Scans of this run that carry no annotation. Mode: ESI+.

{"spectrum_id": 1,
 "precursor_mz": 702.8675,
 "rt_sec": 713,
 "moz": [87.0441,90.9755,158.9668,203.1311,226.9537,228.9608,255.1667,294.9420,359.2112,362.9337,417.2476,423.2695,430.9155,669.4342,698.9588,699.4574,699.9605,701.1292],
 "i": [720,728,2412,253,10000,222,230,360,222,1255,224,222,693,501,322,869,584,291]}

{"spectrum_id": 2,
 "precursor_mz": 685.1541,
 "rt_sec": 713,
 "moz": [87.0451,157.1259,175.1335,226.9532,380.2468,389.2556,409.2685,438.2908,447.3026,467.3139,496.8329,505.3383,525.3651,563.3809,621.4167,679.4728,680.4638,683.4452],
 "i": [5327,5200,5571,9658,7769,9224,10000,6069,6504,8794,4736,6162,4551,6313,8481,6655,5605,6968]}

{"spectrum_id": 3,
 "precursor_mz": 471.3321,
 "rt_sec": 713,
 "moz": [90.9759,471.3339],
 "i": [426,10000]}

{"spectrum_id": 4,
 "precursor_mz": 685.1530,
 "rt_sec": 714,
 "moz": [87.0443,117.0916,158.9662,186.1247,226.9528,233.1749,351.2320,389.2516,409.2687,438.2948,447.2945,467.3132,467.8118,496.3351,505.3423,563.3798,621.4269,679.4724],
 "i": [6353,7837,5542,5981,7163,6758,5981,8174,6553,9258,10000,8276,7568,9292,9087,8921,6455,8242]}

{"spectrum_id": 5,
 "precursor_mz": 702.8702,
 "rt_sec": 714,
 "moz": [87.0451,90.9776,158.9655,200.1228,203.1299,226.9537,227.9576,228.9567,362.9285,394.2442,430.9145,539.3365,669.4348,690.1353,699.4663,699.9614],
 "i": [584,707,2306,212,236,10000,608,204,1285,233,479,246,276,252,1023,418]}

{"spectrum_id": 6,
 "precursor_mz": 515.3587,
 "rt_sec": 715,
 "moz": [90.9762,107.9684,158.9675,226.9533,242.9275,243.9442,469.3134,470.3306,515.3589],
 "i": [1212,450,1279,1818,343,851,432,401,10000]}

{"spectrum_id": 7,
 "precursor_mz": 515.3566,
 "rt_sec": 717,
 "moz": [107.9687,158.9661,172.9838,175.0371,175.9579,176.0682,226.9539,243.9457,515.3600],
 "i": [1251,1461,447,720,693,820,751,473,10000]}

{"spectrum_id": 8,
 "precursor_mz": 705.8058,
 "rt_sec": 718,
 "moz": [87.0444,90.9770,158.9666,200.1222,203.1315,226.9535,227.9571,229.1466,294.9417,359.2075,362.9286,430.9194,686.8105,687.1420,687.4664,690.1340,690.8016,705.8083],
 "i": [2103,509,2245,406,982,7295,608,471,518,437,1097,399,673,711,415,428,518,10000]}

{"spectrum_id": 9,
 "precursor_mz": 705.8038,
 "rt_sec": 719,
 "moz": [87.0445,90.9766,158.9663,200.1252,203.1301,226.9530,261.1716,294.9390,362.9301,417.2489,430.9131,475.2906,686.8100,687.1415,690.1357,690.4670,690.8098,705.8075],
 "i": [1709,391,1664,580,720,6655,436,396,994,380,380,286,337,438,493,436,265,10000]}

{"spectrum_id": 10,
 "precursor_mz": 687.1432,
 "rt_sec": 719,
 "moz": [87.0446,226.9545,351.2296,371.2446,380.2462,389.2523,409.2681,438.2917,447.3010,467.3105,496.3311,505.3360,525.3577,563.3798,621.4286,679.4666,685.4539,687.1433],
 "i": [296,470,365,317,320,472,848,583,452,613,365,450,363,398,374,439,315,10000]}

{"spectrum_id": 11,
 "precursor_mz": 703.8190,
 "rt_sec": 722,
 "moz": [81.0319,87.0446,90.9772,158.9659,200.1224,203.1285,226.9080,226.9537,227.9555,229.1460,261.1690,294.9412,362.9301,417.2484,430.9107,475.2927,649.4169,690.4631],
 "i": [379,2301,924,3037,444,573,432,10000,388,576,621,590,952,393,455,492,444,584]}

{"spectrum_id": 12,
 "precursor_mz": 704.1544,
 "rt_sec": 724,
 "moz": [87.0447,90.9779,117.0905,158.9653,200.1233,203.1296,226.9533,227.9564,229.1424,233.1746,294.9460,319.2106,359.2030,362.9284,417.2446,423.2702,690.4708,690.7977],
 "i": [1769,834,1059,2961,669,901,10000,545,662,414,592,420,383,1403,440,444,397,417]}

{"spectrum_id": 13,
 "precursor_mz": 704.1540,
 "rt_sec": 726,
 "moz": [87.0447,90.9766,117.0915,158.9645,175.1339,200.1247,203.1312,226.9536,261.1751,294.9397,341.1995,362.9300,363.9334,389.2504,399.2327,430.9176,533.3350,690.1349],
 "i": [1785,397,271,2435,440,285,840,10000,262,645,285,1166,302,299,259,478,302,665]}

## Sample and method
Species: Mus musculus
Acquired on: maXis
Preparation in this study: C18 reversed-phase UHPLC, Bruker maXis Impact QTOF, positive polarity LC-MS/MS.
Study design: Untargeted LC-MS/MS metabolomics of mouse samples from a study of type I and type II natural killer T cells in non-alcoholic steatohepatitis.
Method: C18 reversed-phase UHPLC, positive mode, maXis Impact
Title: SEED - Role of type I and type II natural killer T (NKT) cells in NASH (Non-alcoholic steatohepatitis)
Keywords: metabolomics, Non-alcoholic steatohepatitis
